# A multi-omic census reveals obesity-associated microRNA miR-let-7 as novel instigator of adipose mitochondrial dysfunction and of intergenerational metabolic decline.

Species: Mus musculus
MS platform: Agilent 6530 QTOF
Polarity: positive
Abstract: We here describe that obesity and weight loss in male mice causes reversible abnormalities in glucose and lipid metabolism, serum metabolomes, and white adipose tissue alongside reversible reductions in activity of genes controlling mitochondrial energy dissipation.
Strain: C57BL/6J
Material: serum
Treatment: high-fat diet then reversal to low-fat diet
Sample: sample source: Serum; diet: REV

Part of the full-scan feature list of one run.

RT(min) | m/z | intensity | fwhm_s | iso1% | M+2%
3.61 | 102.127 | 1.1e3 | 18 | - | -
3.63 | 116.071 | 2.8e3 | 3 | - | -
3.63 | 201.996 | 1.8e3 | 2 | - | -
3.63 | 176.093 | 1.2e3 | 5 | - | -
3.63 | 345.988 | 1.2e3 | 2 | - | -
3.63 | 151.094 | 9.2e2 | 7 | - | -
3.63 | 402.976 | 8.5e2 | 2 | - | -
3.63 | 186.074 | 7.7e2 | 7 | - | -
3.63 | 201.993 | 1.4e3 | 3 | - | -
3.63 | 214.047 | 7.0e2 | 2 | - | -
3.63 | 201.000 | 6.9e2 | 2 | - | -
3.64 | 924.015 | 1.8e3 | 172 | - | -
3.64 | 159.968 | 9.8e2 | 10 | - | -
3.64 | 100.186 | 8.3e2 | 8 | - | -
3.64 | 193.928 | 8.0e2 | 5 | - | -
3.64 | 194.118 | 2.0e3 | 8 | - | -
3.64 | 195.996 | 1.2e3 | 10 | - | -
3.64 | 144.054 | 7.5e2 | 2 | - | -
3.65 | 276.180 | 1.8e3 | 2 | - | -
3.65 | 103.043 | 8.6e2 | 5 | - | -
3.65 | 184.986 | 7.6e2 | 6 | - | -
3.65 | 91.505 | 7.0e2 | 12 | - | -
3.65 | 257.969 | 6.9e2 | 5 | - | -
3.65 | 173.079 | 2.2e3 | 7 | - | -
3.65 | 149.986 | 6.9e2 | 6 | - | -
3.65 | 221.096 | 6.9e2 | 5 | - | -
3.66 | 207.987 | 8.6e2 | 12 | - | -
3.66 | 199.028 | 6.9e2 | 2 | - | -
3.67 | 290.160 | 3.7e3 | 2 | - | -
3.67 | 191.088 | 2.7e3 | 3 | - | -
3.67 | 774.407 | 9.6e2 | 2 | 44 | -
3.67 | 208.126 | 8.7e2 | 2 | - | -
3.67 | 324.058 | 7.2e2 | 2 | - | -
3.67 | 219.134 | 1.9e3 | 2 | - | -
3.67 | 226.128 | 1.3e3 | 2 | - | -
3.67 | 223.987 | 1.3e3 | 4 | - | -
3.67 | 262.165 | 1.2e3 | 2 | - | -
3.67 | 151.035 | 1.0e3 | 8 | - | -
3.67 | 179.124 | 8.8e2 | 10 | - | -
3.67 | 200.994 | 7.0e2 | 6 | - | -
3.68 | 318.153 | 3.7e3 | 2 | - | -
3.68 | 365.198 | 1.5e3 | 2 | - | -
3.68 | 407.104 | 2.5e3 | 2 | - | -
3.68 | 363.144 | 7.9e2 | 2 | - | -
3.68 | 113.964 | 7.0e2 | 10 | - | -
3.69 | 82.023 | 7.0e2 | 6 | - | -
3.69 | 158.964 | 3.4e3 | 3 | - | -
3.69 | 333.105 | 7.7e2 | 2 | - | -
3.70 | 393.136 | 1.5e3 | 3 | - | -
3.70 | 110.011 | 1.4e3 | 21 | - | -
3.70 | 180.990 | 1.0e3 | 8 | - | -
3.70 | 518.767 | 1.0e3 | 2 | - | -
3.70 | 140.960 | 8.5e2 | 2 | - | -
3.70 | 199.139 | 8.2e2 | 4 | - | -
3.70 | 233.093 | 7.5e2 | 3 | - | -
3.70 | 272.111 | 3.6e3 | 3 | - | -
3.70 | 182.082 | 1.0e3 | 2 | - | -
3.70 | 393.144 | 1.0e3 | 3 | - | -
3.70 | 263.073 | 8.9e2 | 6 | - | -
3.70 | 250.127 | 8.7e2 | 1 | - | -
3.70 | 183.990 | 8.2e2 | 5 | - | -
3.70 | 108.962 | 7.0e2 | 14 | - | -
3.71 | 346.181 | 1.3e3 | 2 | 74 | -
3.71 | 392.191 | 1.2e3 | 2 | - | -
3.71 | 382.079 | 1.1e3 | 3 | - | -
3.71 | 99.045 | 7.5e2 | 3 | - | -
3.71 | 117.054 | 6.7e2 | 2 | - | -
3.72 | 158.962 | 3.5e3 | 20 | - | -
3.72 | 225.073 | 1.9e3 | 3 | - | -
3.72 | 159.003 | 1.1e3 | 5 | - | -
3.72 | 96.960 | 6.8e2 | 13 | - | -
3.72 | 116.070 | 1.6e3 | 3 | - | -
3.72 | 224.128 | 1.3e3 | 7 | - | -
3.72 | 208.132 | 1.1e3 | 5 | - | -
3.72 | 234.130 | 9.6e2 | 2 | - | -
3.72 | 130.966 | 9.3e2 | 7 | - | -
3.73 | 106.086 | 2.9e3 | 10 | - | -
3.73 | 256.078 | 1.8e3 | 2 | - | -
3.73 | 460.195 | 1.8e3 | 2 | - | -
3.73 | 436.198 | 1.5e3 | 2 | - | -
3.73 | 90.009 | 1.3e3 | 7 | - | -
3.73 | 230.139 | 1.1e3 | 2 | - | -
3.73 | 146.077 | 8.7e2 | 4 | - | -
3.73 | 140.964 | 7.6e2 | 3 | - | -
3.73 | 124.086 | 7.2e2 | 8 | - | -
3.74 | 149.989 | 7.9e2 | 6 | - | -
3.74 | 142.962 | 7.6e2 | 12 | - | -
3.74 | 91.504 | 7.1e2 | 6 | - | -
3.74 | 359.193 | 2.1e3 | 3 | - | -
3.74 | 318.164 | 1.2e3 | 3 | - | -
3.74 | 263.082 | 9.0e2 | 5 | - | -
3.74 | 189.087 | 7.0e2 | 3 | - | -
3.75 | 280.138 | 3.5e3 | 1 | - | -
3.75 | 123.057 | 8.5e2 | 3 | - | -
3.75 | 188.090 | 1.1e3 | 2 | - | -
3.76 | 216.086 | 3.7e3 | 2 | - | -
3.76 | 178.057 | 1.6e3 | 3 | - | -
3.76 | 274.125 | 1.5e3 | 2 | - | -
3.76 | 252.076 | 1.3e3 | 2 | - | -
3.76 | 98.984 | 1.2e3 | 18 | - | -
3.76 | 238.068 | 8.5e2 | 2 | - | -
3.77 | 279.075 | 2.0e3 | 2 | - | -
3.77 | 154.968 | 1.4e3 | 30 | - | -
3.77 | 223.990 | 1.2e3 | 18 | - | -
3.77 | 133.087 | 3.8e3 | 2 | - | -
3.77 | 89.060 | 3.2e3 | 3 | - | -
3.77 | 177.112 | 2.0e3 | 2 | - | -
3.77 | 116.976 | 1.4e3 | 28 | - | -
3.77 | 117.041 | 1.4e3 | 3 | - | -
3.77 | 240.180 | 1.2e3 | 3 | - | -
3.77 | 45.035 | 1.1e3 | 2 | - | -
3.78 | 172.958 | 1.1e3 | 22 | - | -
3.78 | 107.071 | 7.4e2 | 3 | - | -
3.78 | 203.138 | 1.5e3 | 2 | - | -
3.78 | 195.996 | 1.0e3 | 2 | - | -
3.79 | 139.964 | 9.5e2 | 6 | - | -
3.79 | 263.072 | 7.7e2 | 2 | - | -
3.79 | 88.510 | 6.8e2 | 25 | - | -
3.79 | 191.090 | 3.8e3 | 2 | 11 | -
3.79 | 447.183 | 2.1e3 | 2 | - | -
3.79 | 263.022 | 1.6e3 | 1 | - | -
3.79 | 103.040 | 1.6e3 | 3 | - | -
3.79 | 189.123 | 1.5e3 | 2 | - | -
3.79 | 293.052 | 1.4e3 | 2 | - | -
3.79 | 124.029 | 1.2e3 | 2 | - | -
3.80 | 163.097 | 3.8e3 | 2 | - | -
3.80 | 132.014 | 1.1e3 | 2 | - | -
3.80 | 201.049 | 9.9e2 | 2 | - | -
3.80 | 376.161 | 7.6e2 | 4 | - | -
3.80 | 601.299 | 2.5e3 | 2 | 71 | -
3.80 | 417.061 | 2.2e3 | 2 | - | -
3.80 | 619.114 | 1.8e3 | 1 | - | -
3.80 | 394.164 | 9.5e2 | 2 | - | -
3.81 | 401.093 | 4.1e3 | 2 | - | -
3.81 | 451.133 | 3.1e3 | 2 | - | -
3.81 | 269.039 | 2.4e3 | 2 | - | -
3.81 | 116.070 | 1.2e3 | 3 | - | -
3.81 | 90.508 | 1.7e3 | 8 | - | -
3.82 | 365.158 | 3.9e3 | 2 | 39 | -
3.82 | 340.196 | 3.6e3 | 2 | - | -
3.82 | 532.260 | 3.2e3 | 2 | 44 | -
3.82 | 355.172 | 2.0e3 | 2 | - | -
3.82 | 558.222 | 1.3e3 | 2 | - | -
3.82 | 200.139 | 9.2e2 | 4 | - | -
3.82 | 378.209 | 8.5e2 | 2 | - | -
3.83 | 547.234 | 3.8e3 | 2 | 59 | -
3.83 | 356.228 | 3.4e3 | 2 | - | -
3.83 | 539.251 | 2.2e3 | 2 | - | -
3.83 | 219.120 | 1.1e3 | 3 | - | -
3.83 | 364.826 | 1.1e3 | 2 | - | -
3.83 | 429.155 | 9.5e2 | 3 | - | -
3.83 | 437.161 | 7.8e2 | 3 | - | -
3.83 | 377.121 | 4.0e3 | 2 | - | -
3.83 | 347.188 | 1.3e3 | 2 | - | -
3.83 | 399.103 | 1.3e3 | 2 | - | -
3.83 | 539.760 | 9.5e2 | 2 | - | -
3.83 | 131.931 | 6.8e2 | 14 | - | -
3.84 | 333.116 | 1.1e3 | 2 | - | -
3.84 | 272.170 | 1.5e3 | 4 | - | -
3.84 | 293.106 | 7.1e2 | 2 | - | -
3.84 | 207.114 | 7.0e2 | 2 | - | -
3.85 | 261.142 | 1.4e3 | 2 | - | -
3.85 | 195.996 | 1.0e3 | 3 | - | -
3.85 | 159.005 | 1.1e3 | 1 | - | -
3.85 | 436.213 | 8.0e2 | 2 | - | -
3.86 | 405.197 | 2.9e3 | 2 | - | -
3.86 | 224.129 | 1.3e3 | 5 | - | -
3.86 | 351.704 | 1.0e3 | 2 | - | -
3.86 | 194.121 | 1.0e3 | 6 | - | -
3.86 | 139.964 | 7.5e2 | 11 | - | -
3.86 | 362.177 | 3.1e3 | 2 | - | -
3.86 | 374.144 | 8.9e2 | 1 | - | -
3.87 | 368.096 | 3.3e3 | 2 | - | -
3.87 | 136.051 | 1.4e3 | 5 | - | -
3.88 | 194.117 | 1.4e3 | 4 | - | -
3.88 | 302.122 | 7.4e2 | 3 | - | -
3.88 | 205.096 | 6.8e2 | 4 | - | -
3.88 | 433.247 | 1.9e3 | 2 | - | -
3.88 | 122.964 | 1.9e3 | 26 | - | -
3.88 | 456.749 | 9.8e2 | 2 | - | -
3.88 | 102.127 | 9.1e2 | 12 | - | -
3.88 | 184.985 | 7.8e2 | 8 | - | -
3.88 | 85.027 | 7.0e2 | 3 | - | -
3.89 | 173.080 | 2.2e3 | 3 | - | -
3.89 | 301.124 | 1.2e3 | 2 | - | -
3.89 | 254.137 | 3.5e3 | 2 | - | -
3.89 | 159.000 | 1.0e3 | 3 | - | -
3.90 | 201.074 | 1.5e3 | 2 | - | -
3.90 | 102.080 | 8.3e2 | 9 | - | -
3.91 | 495.157 | 3.0e3 | 2 | - | -
3.91 | 157.085 | 2.6e3 | 3 | - | -
3.91 | 199.144 | 2.8e3 | 8 | - | -
3.91 | 147.074 | 6.7e2 | 5 | - | -
3.92 | 123.060 | 9.4e2 | 4 | - | -
3.92 | 260.109 | 9.1e2 | 2 | - | -
3.93 | 461.087 | 1.9e3 | 2 | - | -
3.93 | 327.102 | 1.9e3 | 1 | - | -
3.93 | 1041.438 | 1.4e3 | 2 | - | -
3.93 | 274.122 | 1.0e3 | 3 | - | -
3.93 | 253.067 | 8.7e2 | 2 | - | -
3.93 | 522.721 | 8.4e2 | 2 | - | -
3.93 | 115.085 | 7.9e2 | 6 | - | -
3.93 | 142.960 | 7.6e2 | 10 | - | -
3.93 | 445.122 | 3.2e3 | 2 | - | -
3.93 | 136.049 | 2.6e3 | 3 | - | -
3.93 | 146.117 | 2.4e3 | 2 | - | -
3.93 | 400.253 | 1.5e3 | 2 | - | -
3.93 | 156.041 | 9.5e2 | 7 | - | -
3.93 | 467.103 | 8.0e2 | 1 | - | -
3.93 | 317.138 | 7.5e2 | 2 | - | -
3.93 | 322.130 | 6.9e2 | 2 | - | -
3.94 | 316.140 | 3.7e3 | 2 | - | -
3.94 | 406.202 | 1.9e3 | 2 | - | -
3.94 | 109.075 | 6.7e2 | 3 | - | -
3.95 | 384.222 | 2.5e3 | 2 | 33 | -
3.95 | 167.013 | 1.7e3 | 26 | - | -
3.95 | 243.080 | 7.4e2 | 2 | - | -
3.95 | 181.985 | 7.1e2 | 3 | - | -
3.95 | 115.082 | 7.0e2 | 6 | - | -
3.95 | 131.927 | 6.9e2 | 3 | - | -
3.95 | 253.125 | 1.8e3 | 3 | - | -
3.95 | 167.011 | 1.6e3 | 6 | - | -
3.95 | 229.154 | 1.3e3 | 4 | - | -
3.95 | 223.988 | 1.2e3 | 5 | - | -
3.95 | 159.968 | 1.1e3 | 15 | - | -
3.96 | 231.170 | 2.6e3 | 2 | - | -
3.96 | 349.141 | 1.3e3 | 3 | - | -
3.96 | 165.112 | 1.3e3 | 1 | - | -
3.96 | 250.114 | 1.1e3 | 2 | - | -
3.96 | 389.131 | 1.1e3 | 3 | - | -
3.96 | 171.111 | 9.4e2 | 2 | - | -
3.96 | 298.098 | 3.6e3 | 2 | - | -
3.96 | 421.147 | 3.4e3 | 2 | - | -
3.96 | 318.154 | 2.4e3 | 2 | - | -
3.96 | 280.129 | 1.7e3 | 2 | - | -
3.96 | 443.131 | 1.4e3 | 2 | - | -
3.96 | 195.995 | 9.4e2 | 5 | - | -
3.97 | 179.092 | 8.4e2 | 2 | - | -
3.97 | 61.037 | 8.0e2 | 9 | - | -
3.97 | 709.941 | 1.9e3 | 3 | - | -
3.98 | 323.102 | 2.9e3 | 2 | - | -
3.98 | 139.052 | 2.6e3 | 2 | - | -
3.98 | 177.110 | 2.0e3 | 3 | - | -
3.98 | 284.206 | 1.6e3 | 2 | - | -
3.98 | 709.799 | 1.5e3 | 2 | - | -
3.98 | 710.361 | 1.2e3 | 4 | - | -
3.98 | 827.931 | 1.1e3 | 2 | - | -
3.98 | 412.553 | 7.8e2 | 2 | - | -
3.99 | 89.060 | 2.1e3 | 2 | - | -
3.99 | 710.073 | 3.0e3 | 3 | - | -
3.99 | 828.088 | 2.0e3 | 2 | - | -
3.99 | 828.421 | 1.4e3 | 2 | - | -
3.99 | 206.044 | 1.3e3 | 1 | - | -
3.99 | 827.916 | 1.1e3 | 2 | 179 | -
3.99 | 116.070 | 9.6e2 | 4 | - | -
3.99 | 151.095 | 9.5e2 | 2 | - | -
3.99 | 68.993 | 8.1e2 | 5 | - | -
4.00 | 223.116 | 3.3e3 | 2 | - | -
4.00 | 413.141 | 2.7e3 | 2 | - | -
4.00 | 145.048 | 1.3e3 | 5 | - | -
4.00 | 304.150 | 1.2e3 | 1 | - | -
4.00 | 98.981 | 1.1e3 | 2 | - | -
4.00 | 304.087 | 7.7e2 | 2 | - | -
4.00 | 585.793 | 4.1e3 | 2 | 52 | -
4.00 | 321.153 | 2.4e3 | 4 | - | -
4.00 | 129.055 | 1.7e3 | 2 | - | -
4.00 | 242.011 | 1.5e3 | 2 | - | -
4.00 | 539.183 | 1.1e3 | 3 | - | -
4.00 | 90.009 | 8.9e2 | 4 | - | -
4.00 | 180.990 | 7.6e2 | 3 | - | -
4.01 | 316.194 | 1.7e3 | 3 | - | -
4.02 | 790.882 | 3.9e3 | 2 | 90 | -
4.02 | 527.587 | 3.8e3 | 2 | 15 | -
4.02 | 305.023 | 2.5e3 | 2 | - | -
4.02 | 493.905 | 2.2e3 | 3 | 98 | -
4.02 | 786.162 | 1.3e3 | 2 | 39 | -
4.02 | 1006.900 | 1.0e3 | 1 | - | -
4.02 | 505.109 | 9.2e2 | 2 | - | -
4.02 | 991.434 | 7.4e2 | 2 | - | -
4.02 | 740.359 | 3.6e3 | 2 | 77 | -
4.02 | 463.107 | 3.3e3 | 1 | 31 | -
4.02 | 493.910 | 1.7e3 | 3 | 133 | -
4.02 | 307.126 | 1.2e3 | 2 | - | -
4.02 | 103.046 | 9.7e2 | 2 | - | -
4.02 | 447.136 | 9.4e2 | 2 | - | -
4.02 | 237.121 | 7.4e2 | 2 | - | -
4.03 | 117.060 | 4.0e3 | 2 | - | -
4.03 | 77.040 | 1.1e3 | 1 | - | -
4.04 | 573.315 | 1.9e3 | 3 | - | -
4.04 | 1012.949 | 1.7e3 | 2 | 103 | -
4.04 | 221.096 | 7.7e2 | 2 | - | -
4.04 | 661.320 | 2.0e3 | 3 | 29 | -
4.04 | 428.251 | 1.2e3 | 2 | - | -
4.04 | 450.717 | 8.9e2 | 2 | - | -
4.04 | 924.881 | 8.5e2 | 2 | - | -
4.04 | 471.195 | 7.6e2 | 1 | - | -
4.05 | 607.604 | 3.9e3 | 3 | 71 | -
4.05 | 449.966 | 3.7e3 | 2 | 49 | -
4.05 | 925.380 | 2.2e3 | 2 | - | -
4.05 | 661.329 | 1.5e3 | 2 | - | -
4.05 | 593.616 | 1.0e3 | 2 | 101 | -
4.05 | 606.944 | 4.0e3 | 2 | 98 | -
4.05 | 450.216 | 3.6e3 | 2 | - | -
4.05 | 612.267 | 3.0e3 | 2 | 94 | -
4.05 | 844.313 | 2.1e3 | 2 | 42 | -
4.05 | 459.702 | 2.1e3 | 2 | - | -
4.05 | 618.588 | 1.5e3 | 2 | - | -
4.05 | 617.257 | 1.4e3 | 3 | - | -
4.05 | 625.583 | 7.1e2 | 2 | - | -
4.06 | 455.952 | 3.1e3 | 3 | 45 | -
4.06 | 459.453 | 2.1e3 | 2 | - | -
4.06 | 920.897 | 1.7e3 | 3 | - | -
4.06 | 445.255 | 1.5e3 | 4 | - | -
4.06 | 459.948 | 1.4e3 | 3 | - | -
4.06 | 619.934 | 6.9e2 | 2 | - | -
4.06 | 456.203 | 2.7e3 | 3 | - | -
4.06 | 243.078 | 1.2e3 | 2 | - | -
4.06 | 936.871 | 1.1e3 | 3 | 111 | -
4.06 | 929.390 | 7.4e2 | 4 | 110 | -
4.07 | 465.175 | 3.9e3 | 3 | - | -
4.07 | 847.359 | 1.2e3 | 3 | - | -
4.07 | 349.148 | 7.9e2 | 4 | - | -
4.07 | 132.098 | 2.4e3 | 3 | - | -
4.07 | 202.065 | 1.6e3 | 2 | - | -
4.07 | 214.015 | 1.1e3 | 2 | - | -
4.07 | 73.065 | 7.8e2 | 1 | - | -
4.07 | 860.387 | 6.8e2 | 2 | - | -
4.07 | 141.055 | 6.7e2 | 1 | - | -
4.08 | 368.189 | 2.9e3 | 1 | - | -
4.08 | 230.062 | 2.0e3 | 3 | - | -
4.08 | 613.265 | 1.6e3 | 4 | - | -
4.08 | 385.217 | 1.5e3 | 2 | - | -
4.08 | 363.028 | 1.4e3 | 2 | - | -
4.08 | 100.156 | 1.1e3 | 5 | - | -
4.08 | 110.010 | 9.4e2 | 2 | - | -
4.09 | 341.044 | 3.9e3 | 2 | - | -
4.09 | 360.162 | 1.7e3 | 2 | - | -
4.09 | 416.213 | 1.2e3 | 2 | - | -
4.09 | 122.966 | 1.0e3 | 2 | - | -
4.09 | 359.135 | 8.0e2 | 2 | - | -
4.09 | 118.086 | 4.0e3 | 3 | - | -
4.09 | 601.201 | 2.0e3 | 3 | 114 | -
4.09 | 991.363 | 1.7e3 | 2 | 76 | -
4.09 | 480.243 | 9.5e2 | 2 | - | -
4.09 | 212.089 | 9.3e2 | 2 | - | -
4.09 | 667.335 | 8.6e2 | 1 | - | -
4.09 | 913.773 | 7.6e2 | 2 | - | -
4.10 | 143.105 | 4.0e3 | 2 | - | -
4.10 | 908.297 | 3.2e3 | 2 | 80 | -
4.10 | 114.069 | 2.9e3 | 3 | - | -
4.10 | 605.868 | 2.2e3 | 2 | 72 | -
4.10 | 924.015 | 1.5e3 | 43 | - | -
4.10 | 460.274 | 1.5e3 | 2 | - | -
4.10 | 919.287 | 9.1e2 | 3 | 78 | -
4.10 | 915.276 | 7.0e2 | 2 | 154 | -
4.10 | 566.904 | 3.8e3 | 2 | - | -
4.10 | 911.303 | 1.8e3 | 2 | 90 | -
4.10 | 478.277 | 1.3e3 | 1 | - | -
4.10 | 927.271 | 1.2e3 | 3 | 88 | -
4.10 | 320.138 | 7.6e2 | 2 | - | -
4.10 | 640.337 | 6.7e2 | 2 | - | -
4.11 | 533.176 | 4.0e3 | 2 | 22 | 10
4.11 | 853.802 | 9.9e2 | 2 | 107 | -
4.11 | 144.979 | 7.5e2 | 3 | - | -
4.11 | 419.315 | 7.4e2 | 6 | - | -
4.11 | 610.857 | 7.3e2 | 3 | - | -
4.11 | 512.245 | 3.7e3 | 3 | - | -
4.11 | 365.177 | 8.6e2 | 3 | - | -
4.11 | 430.266 | 8.3e2 | 2 | - | -
4.11 | 166.085 | 7.6e2 | 4 | - | -
4.12 | 539.185 | 3.7e3 | 2 | - | -
4.12 | 952.486 | 3.4e3 | 2 | 60 | -
4.12 | 133.087 | 2.1e3 | 2 | - | -
4.12 | 111.044 | 1.2e3 | 2 | - | -
4.12 | 110.012 | 9.1e2 | 8 | - | -
4.12 | 248.111 | 8.9e2 | 1 | - | -
4.12 | 303.211 | 7.4e2 | 2 | - | -
4.12 | 89.060 | 1.5e3 | 3 | - | -
4.12 | 195.123 | 1.1e3 | 4 | - | -
4.12 | 177.112 | 1.1e3 | 3 | - | -
4.12 | 678.794 | 8.5e2 | 2 | 66 | -
4.12 | 230.100 | 8.4e2 | 2 | - | -
4.13 | 222.101 | 2.2e3 | 2 | - | -
4.13 | 98.984 | 8.5e2 | 6 | - | -
4.13 | 154.972 | 7.6e2 | 4 | - | -
4.13 | 130.970 | 7.1e2 | 3 | - | -
4.13 | 666.307 | 7.8e2 | 2 | - | -
4.14 | 273.096 | 2.3e3 | 2 | - | -
4.14 | 158.098 | 2.0e3 | 5 | - | -
4.14 | 420.234 | 1.9e3 | 2 | - | -
4.14 | 514.284 | 1.8e3 | 2 | 29 | -
4.14 | 172.956 | 1.0e3 | 8 | - | -
4.14 | 113.964 | 8.0e2 | 7 | - | -
4.14 | 132.002 | 6.7e2 | 4 | - | -
4.15 | 81.521 | 2.7e3 | 11 | - | -
4.15 | 190.050 | 2.6e3 | 2 | - | -
4.15 | 226.108 | 1.1e3 | 3 | - | -
4.15 | 329.207 | 8.2e2 | 2 | - | -
4.15 | 144.984 | 7.2e2 | 7 | - | -
4.15 | 509.203 | 1.8e3 | 3 | - | -
